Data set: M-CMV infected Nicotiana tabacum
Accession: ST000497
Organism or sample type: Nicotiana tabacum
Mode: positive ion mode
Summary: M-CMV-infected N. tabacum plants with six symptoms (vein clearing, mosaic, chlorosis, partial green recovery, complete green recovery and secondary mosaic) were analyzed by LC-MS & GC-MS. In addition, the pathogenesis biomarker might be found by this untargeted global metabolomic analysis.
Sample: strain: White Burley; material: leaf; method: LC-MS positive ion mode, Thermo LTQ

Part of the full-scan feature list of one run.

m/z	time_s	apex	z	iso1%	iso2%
238.2	115	2.6e4	-	-	-
297.1	115	2.3e4	-	-	-
120.0	115	2.2e4	-	-	-
329.2	115	1.9e4	-	-	-
395.2	115	1.6e4	-	-	-
430.2	116	2.4e4	-	-	-
286.4	116	2.2e4	-	-	-
431.1	116	1.3e4	-	-	-
514.9	116	1.3e4	1	54	-
267.2	116	1.2e4	-	-	-
327.6	116	1.2e4	-	-	-
298.1	116	2.9e4	1	25	-
250.0	116	2.1e4	-	-	-
443.4	116	1.8e4	-	-	-
270.2	116	1.8e4	-	-	-
555.6	116	1.4e4	-	-	-
275.2	116	1.3e4	-	-	-
266.2	116	1.3e4	-	-	-
235.2	117	5.5e4	-	-	-
101.0	117	3.4e4	-	-	-
262.1	117	1.9e4	-	-	-
131.0	117	1.7e4	-	-	-
316.0	117	1.7e4	-	-	-
236.2	117	1.7e4	-	-	-
192.0	117	1.3e4	-	-	-
233.2	117	1.3e4	-	-	-
272.2	117	1.3e4	-	-	-
354.1	117	1.3e4	-	-	-
294.2	117	2.2e4	-	-	-
183.1	117	1.8e4	-	-	-
80.2	117	1.4e4	-	-	-
324.1	117	4.1e4	1	26	-
449.3	117	2.6e4	1	23	-
222.2	117	1.5e4	-	-	-
237.1	118	2.4e4	-	-	-
223.1	118	2.4e4	-	-	-
221.1	118	1.9e4	-	-	-
246.0	118	1.7e4	-	-	-
659.6	118	1.4e4	-	-	-
219.1	118	2.8e4	-	-	-
401.1	118	2.3e4	1	29	-
374.2	118	1.8e4	-	-	-
252.0	118	1.4e4	-	-	-
105.1	119	6.8e4	-	-	-
153.8	119	6.1e4	-	-	-
138.1	119	3.8e4	-	-	-
256.1	119	1.9e4	-	-	-
512.2	119	1.5e4	-	-	-
399.4	119	1.4e4	-	-	-
260.2	119	6.0e4	1	17	-
194.3	119	4.4e4	-	-	-
326.1	119	1.2e4	-	-	-
337.6	119	1.2e4	-	-	-
242.3	119	4.8e4	-	-	-
206.0	119	4.3e4	-	-	-
408.2	119	2.0e4	-	-	-
290.1	119	1.4e4	-	-	-
228.1	120	2.0e4	-	-	-
284.2	120	1.7e4	-	-	-
334.1	120	5.6e4	1	25	-
319.3	120	2.4e4	-	-	-
257.1	120	1.4e4	-	-	-
342.2	120	1.3e4	-	-	-
182.1	121	3.8e4	-	-	-
462.2	121	2.6e4	1	30	-
627.6	121	2.2e4	1	34	22
307.2	121	1.7e4	-	-	-
431.4	121	1.5e4	1	26	-
386.1	121	1.2e4	-	-	-
353.2	122	3.0e4	1	23	24
486.6	122	1.4e4	1	46	-
212.1	122	6.6e4	-	-	-
217.1	122	2.8e4	-	-	-
222.1	123	1.8e4	-	-	-
286.3	123	1.6e4	-	-	-
449.3	123	4.1e4	1	18	-
179.2	123	2.4e4	-	-	-
268.1	123	2.3e4	-	-	-
248.3	123	1.9e4	-	-	-
188.0	124	4.1e4	-	-	-
189.1	124	2.2e4	-	-	-
306.2	124	1.9e4	-	-	-
233.1	124	1.6e4	-	-	-
121.1	124	1.4e4	-	-	-
165.0	124	2.2e4	-	-	-
175.1	124	1.8e4	-	-	-
80.2	124	1.4e4	-	-	-
278.4	125	4.4e4	-	-	-
140.1	125	3.5e4	-	-	-
218.0	125	5.2e4	-	-	-
319.3	125	2.6e4	-	-	-
392.3	125	2.5e4	1	33	-
261.2	125	1.7e4	-	-	-
340.4	125	1.3e4	-	-	-
234.2	126	5.9e4	-	-	-
242.2	126	5.8e4	1	23	-
461.1	126	5.0e4	-	-	-
341.2	126	2.3e4	-	-	-
310.2	126	2.2e4	-	-	-
303.5	126	1.8e4	-	-	-
